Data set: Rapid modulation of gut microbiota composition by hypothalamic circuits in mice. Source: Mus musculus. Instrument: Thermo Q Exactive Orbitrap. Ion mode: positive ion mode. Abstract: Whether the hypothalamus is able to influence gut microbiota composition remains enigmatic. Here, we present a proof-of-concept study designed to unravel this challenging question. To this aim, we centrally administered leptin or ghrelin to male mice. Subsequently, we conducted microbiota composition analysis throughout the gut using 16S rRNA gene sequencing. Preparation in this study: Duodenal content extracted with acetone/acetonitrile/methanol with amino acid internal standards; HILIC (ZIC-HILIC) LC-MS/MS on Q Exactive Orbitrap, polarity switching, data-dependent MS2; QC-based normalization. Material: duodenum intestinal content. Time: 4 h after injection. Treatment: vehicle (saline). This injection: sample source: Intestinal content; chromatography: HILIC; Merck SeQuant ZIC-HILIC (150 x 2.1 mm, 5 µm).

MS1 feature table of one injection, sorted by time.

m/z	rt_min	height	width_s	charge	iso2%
162.1667	10.68	6.7e5	25	-	-
162.0556	10.68	5.4e5	25	-	-
162.1236	10.68	4.6e5	29	-	-
79.9943	10.68	2.2e5	22	-	-
140.9948	10.68	2.1e5	19	-	-
282.8157	10.68	1.9e5	16	-	-
79.9827	10.68	1.6e5	22	-	-
82.9848	10.68	1.3e5	22	-	-
79.9773	10.68	1.2e5	16	-	-
79.9790	10.68	1.1e5	16	-	-
80.0039	10.68	1.1e5	16	-	-
140.0471	10.68	7.0e4	16	-	-
210.9406	10.68	6.2e4	16	-	-
80.9867	10.73	1.4e6	22	-	-
626.6926	10.73	1.2e6	16	-	-
63.0636	10.73	1.0e6	16	-	-
80.0092	10.73	1.0e6	13	-	-
628.6912	10.73	8.6e5	16	-	-
79.9708	10.73	7.1e5	22	-	-
210.8821	10.73	6.8e5	16	-	-
710.6544	10.73	6.7e5	16	-	-
294.8430	10.73	6.6e5	16	-	-
205.1183	10.73	6.6e5	19	-	-
126.9207	10.73	6.3e5	16	-	-
220.9013	10.73	5.8e5	16	-	-
136.9402	10.73	4.7e5	16	-	-
712.6515	10.73	4.1e5	16	-	-
794.6146	10.73	3.1e5	16	-	-
378.8041	10.73	3.0e5	16	-	-
462.7658	10.73	2.9e5	16	-	-
546.7279	10.73	2.8e5	13	-	-
168.9301	10.73	2.6e5	16	-	-
796.6138	10.73	2.6e5	13	-	-
878.5748	10.73	2.5e5	13	-	-
304.8625	10.73	2.4e5	16	-	-
190.9119	10.73	2.1e5	25	-	-
630.6884	10.73	2.1e5	9	-	-
880.5731	10.73	1.9e5	13	-	-
241.9976	10.73	1.9e5	13	-	-
388.8238	10.73	1.8e5	13	-	-
208.0135	10.73	1.7e5	16	-	-
189.0172	10.73	1.5e5	19	-	-
222.8997	10.73	1.4e5	13	-	-
130.1227	10.73	1.2e5	51	-	-
393.2396	10.73	1.1e5	22	-	-
117.0677	10.73	1.0e5	28	-	-
472.7849	10.73	9.7e4	16	-	-
203.0331	10.73	8.6e4	19	-	-
223.8759	10.73	7.5e4	16	-	-
138.9385	10.73	6.1e4	16	-	-
79.9925	10.78	1.5e6	19	-	-
187.1076	10.78	9.4e5	22	-	-
79.9933	10.78	7.9e5	25	-	-
122.9208	10.78	3.5e5	16	-	-
79.9949	10.78	2.6e5	22	-	-
274.8730	10.78	2.0e5	19	-	-
132.1097	10.78	1.7e5	45	-	-
122.9165	10.78	1.5e5	16	-	-
106.9505	10.78	1.5e5	22	-	-
70.0652	10.89	6.3e5	19	-	-
146.1652	10.89	5.7e5	22	-	-
150.0760	10.89	3.1e5	35	-	-
348.1762	10.89	2.9e5	13	-	-
172.1330	10.89	2.7e5	25	-	-
180.0866	10.89	2.2e5	29	-	-
176.1073	10.89	9.5e4	19	-	-
165.9762	10.94	9.7e5	9	-	-
103.0866	10.94	4.0e5	13	-	-
206.1175	10.94	2.2e5	32	-	-
190.0896	10.94	8.9e4	25	-	-
310.1758	11.00	1.5e6	13	1	-
275.1599	11.00	8.5e5	13	-	-
157.0972	11.00	4.7e5	9	-	-
132.0978	11.00	4.5e5	28	-	-
147.0762	11.00	4.4e5	19	-	-
117.0658	11.00	4.3e5	16	-	-
188.1029	11.00	3.4e5	13	-	-
129.0659	11.00	2.0e5	16	-	-
173.1286	11.00	1.4e5	25	-	-
209.0919	11.00	1.3e5	54	-	-
156.0767	11.00	1.3e5	19	-	-
418.2289	11.00	1.2e5	19	-	-
140.0816	11.00	1.0e5	51	-	-
111.0554	11.00	9.2e4	19	-	-
102.0662	11.00	7.2e4	19	-	-
156.1384	11.00	7.2e4	19	-	-
74.0965	11.05	1.4e6	67	-	-
189.1233	11.05	1.2e6	19	-	-
136.0618	11.05	1.2e6	413	1	-
147.1127	11.05	7.1e5	13	-	-
67.0418	11.05	5.7e5	86	-	-
164.0918	11.05	4.3e5	47	-	-
520.5083	11.05	3.6e5	114	1	-
121.0644	11.05	3.3e5	38	-	-
66.0340	11.05	3.1e5	35	-	-
204.1342	11.05	2.7e5	35	-	-
88.1121	11.05	2.5e5	38	-	-
118.0828	11.05	1.9e5	13	-	-
157.1085	11.05	1.4e5	16	-	-
116.0748	11.05	1.2e5	32	-	-
